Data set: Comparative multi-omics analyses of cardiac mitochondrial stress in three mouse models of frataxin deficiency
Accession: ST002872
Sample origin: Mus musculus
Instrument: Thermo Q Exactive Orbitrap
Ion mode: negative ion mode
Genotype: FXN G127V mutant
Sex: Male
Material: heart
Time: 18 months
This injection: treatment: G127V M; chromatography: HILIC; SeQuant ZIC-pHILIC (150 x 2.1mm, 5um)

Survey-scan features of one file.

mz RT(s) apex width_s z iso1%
119.031 186 1.5e4 11 - -
96.987 186 1.3e4 37 - -
162.982 186 1.2e4 11 - -
254.013 187 2.1e4 21 - -
187.015 187 1.2e4 16 - -
112.981 188 4.1e4 17 - -
174.986 188 4.0e4 20 - -
356.103 188 2.6e4 29 - -
177.048 188 1.6e4 15 - -
74.962 188 1.5e4 12 - -
183.077 188 1.4e4 30 - -
219.977 188 1.3e4 34 - -
132.057 188 1.1e4 7 - -
113.989 190 1.3e5 22 - -
197.963 190 6.9e4 15 - -
170.944 190 1.8e4 16 - -
431.047 190 1.2e4 22 - -
239.067 190 1.1e4 26 - -
107.956 190 1.1e4 8 - -
194.988 191 4.7e4 22 - -
113.017 191 1.6e4 18 - -
114.990 192 3.1e4 21 - -
230.950 192 1.9e4 15 - -
127.998 192 1.3e4 8 - -
187.051 192 1.2e4 12 - -
98.036 192 1.1e4 11 - -
109.006 194 8.3e4 8 - -
257.969 194 5.5e4 17 - -
193.050 194 1.7e4 48 - -
159.041 194 1.5e4 150 - -
128.018 194 1.4e4 26 - -
117.075 194 1.3e4 29 - -
131.054 194 1.2e4 32 - -
109.000 195 3.5e4 24 - -
226.978 195 2.0e4 16 - -
427.053 195 1.1e4 17 - -
138.039 195 1.1e4 20 - -
191.010 196 1.8e4 143 - -
246.981 196 1.5e4 38 - -
336.037 198 7.3e4 37 - -
294.055 198 1.6e4 28 - -
125.047 198 1.3e4 18 - -
178.978 198 1.2e4 19 - -
150.886 198 1.2e4 11 - -
112.991 198 1.1e4 9 - -
115.023 199 1.8e4 160 - -
160.025 199 1.4e4 21 - -
269.212 199 1.2e4 12 - -
174.077 200 1.3e4 17 - -
202.014 202 1.5e4 32 - -
116.043 202 1.5e4 16 - -
119.025 202 1.5e4 38 - -
74.962 202 1.5e4 90 - -
100.012 202 1.3e4 53 - -
389.290 202 1.2e4 28 - -
337.040 203 1.4e4 13 - -
195.030 203 1.2e4 13 - -
269.248 203 1.2e4 21 - -
112.012 204 1.4e4 12 - -
177.048 205 1.8e4 18 - -
106.981 205 1.3e4 18 - -
119.976 207 2.1e4 28 - -
210.054 207 2.0e4 18 - -
198.041 207 1.9e4 5 - -
239.140 207 1.4e4 7 - -
170.011 207 1.3e4 17 - -
144.992 207 1.3e4 64 - -
172.098 208 5.0e4 46 - -
116.080 208 1.3e4 33 - -
427.053 208 1.2e4 22 - -
112.023 209 2.4e4 26 - -
177.034 209 1.7e4 105 - -
225.040 209 1.2e4 26 - -
181.050 211 1.3e4 16 - -
209.045 211 1.2e4 22 - -
110.001 212 3.9e4 130 - -
128.039 212 2.1e4 38 - -
135.056 212 1.6e4 95 - -
205.035 212 1.5e4 52 - -
395.089 212 1.5e4 53 - -
150.886 212 1.3e4 36 - -
82.030 212 1.3e4 17 - -
148.970 212 1.3e4 45 - -
106.041 212 1.3e4 12 - -
203.046 212 1.2e4 29 - -
177.032 213 3.0e4 339 - -
127.034 213 1.5e4 62 - -
149.977 215 1.9e4 106 - -
116.907 215 1.9e4 17 - -
177.047 215 1.8e4 20 - -
119.039 215 1.7e4 138 - -
163.061 215 1.6e4 78 - -
118.904 215 1.5e4 18 - -
151.021 215 1.4e4 38 - -
187.051 215 1.2e4 13 - -
149.989 216 8.6e4 64 - -
149.988 216 8.4e4 48 - -
109.000 216 4.6e4 34 - -
109.001 216 4.4e4 38 - -
303.037 216 1.8e4 69 - -
